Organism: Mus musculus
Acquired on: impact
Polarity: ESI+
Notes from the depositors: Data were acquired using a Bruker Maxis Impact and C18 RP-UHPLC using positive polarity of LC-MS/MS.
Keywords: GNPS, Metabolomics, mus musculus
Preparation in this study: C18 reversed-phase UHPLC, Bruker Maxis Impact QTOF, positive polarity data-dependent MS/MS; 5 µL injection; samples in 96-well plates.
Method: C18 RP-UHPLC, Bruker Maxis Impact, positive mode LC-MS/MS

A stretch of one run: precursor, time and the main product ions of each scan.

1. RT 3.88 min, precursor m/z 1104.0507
# very strong [> 60 %]
261.1411 / 860.4473
# strong [25–60 %]
148.0580 / 187.1422 / 203.0821 / 215.1362 / 362.1871 / 433.2231 / 708.0436 / 797.9214 / 798.4252 / 860.1093 / 860.7772 / 861.1146

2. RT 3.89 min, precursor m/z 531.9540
# very strong [> 60 %]
120.0788
# strong [25–60 %]
129.0999 / 217.1305 / 219.1460 / 227.0995
# medium [5–25 %]
121.0830 / 141.1008 / 169.0951 / 186.1207 / 199.1053 / 240.1324 / 245.1254 / 247.1402 / 326.1682

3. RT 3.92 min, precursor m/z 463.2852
# very strong [> 60 %]
120.0788 / 191.1153
# strong [25–60 %]
219.1099
# medium [5–25 %]
86.0953 / 121.0821 / 192.1183 / 220.1128 / 233.1619 / 245.1826
# weak [≤ 5 %]
132.0997 / 246.1857 / 261.1561 / 332.1927

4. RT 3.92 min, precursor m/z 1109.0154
# very strong [> 60 %]
415.2285 / 1109.0156
# strong [25–60 %]
212.1001 / 950.9448 / 951.4456
# medium [5–25 %]
183.1466 / 211.1413 / 416.2316 / 422.2343 / 527.2391 / 845.3985 / 845.8994 / 951.9469 / 952.4479

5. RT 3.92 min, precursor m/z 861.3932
# very strong [> 60 %]
350.1668
# strong [25–60 %]
299.1353 / 327.1300
# medium [5–25 %]
136.0736 / 157.0951 / 185.0896 / 253.1150 / 300.1387 / 328.1332 / 351.1700 / 421.2024 / 426.1971 / 497.2652 / 660.3259

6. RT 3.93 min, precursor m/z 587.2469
# very strong [> 60 %]
136.0736
# strong [25–60 %]
299.1357
# medium [5–25 %]
120.0784 / 137.0770 / 183.1460 / 300.1375 / 327.1294 / 399.6715 / 435.6636 / 457.6732
# weak [≤ 5 %]
119.0473 / 235.1401 / 371.2508 / 421.6835

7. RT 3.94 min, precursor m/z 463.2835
# very strong [> 60 %]
120.0785 / 191.1146
# strong [25–60 %]
219.1092
# medium [5–25 %]
86.0950 / 121.0816 / 192.1176 / 233.1611 / 245.1819
# weak [≤ 5 %]
132.0989 / 220.1122 / 246.1859 / 261.1555

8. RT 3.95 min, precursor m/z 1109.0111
# very strong [> 60 %]
415.2270 / 1109.0114
# strong [25–60 %]
212.0993 / 950.9409 / 951.4424 / 951.9437
# medium [5–25 %]
183.1461 / 211.1406 / 416.2298 / 422.2328 / 527.2365 / 845.3951 / 845.8967 / 952.4446

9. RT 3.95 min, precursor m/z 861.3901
# very strong [> 60 %]
350.1651
# strong [25–60 %]
185.0890 / 299.1339 / 327.1285
# medium [5–25 %]
136.0731 / 157.0939 / 166.0833 / 253.1139 / 300.1373 / 328.1322 / 351.1689 / 421.2022 / 426.1954 / 497.2633

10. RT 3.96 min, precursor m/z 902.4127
# very strong [> 60 %]
358.1916
# strong [25–60 %]
235.1037 / 382.1691
# medium [5–25 %]
120.0783 / 199.1029 / 207.1087 / 227.0985 / 283.1384 / 359.1936 / 383.1738 / 517.2386 / 521.2514 / 545.2275 / 902.4145

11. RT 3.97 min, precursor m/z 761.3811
# very strong [> 60 %]
323.1673 / 392.1872
# strong [25–60 %]
120.0783 / 269.1028 / 295.1367 / 380.1653 / 397.1599 / 410.1974 / 485.2326 / 640.3566 / 673.3307 / 682.3386 / 682.8394 / 747.8582

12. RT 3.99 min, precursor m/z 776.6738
# very strong [> 60 %]
136.0736 / 249.1553
# strong [25–60 %]
155.0784 / 183.1468 / 211.1410 / 268.1625 / 351.1964 / 600.3362
# medium [5–25 %]
185.1629 / 217.1328 / 277.1502 / 310.2054 / 379.1918 / 456.2563
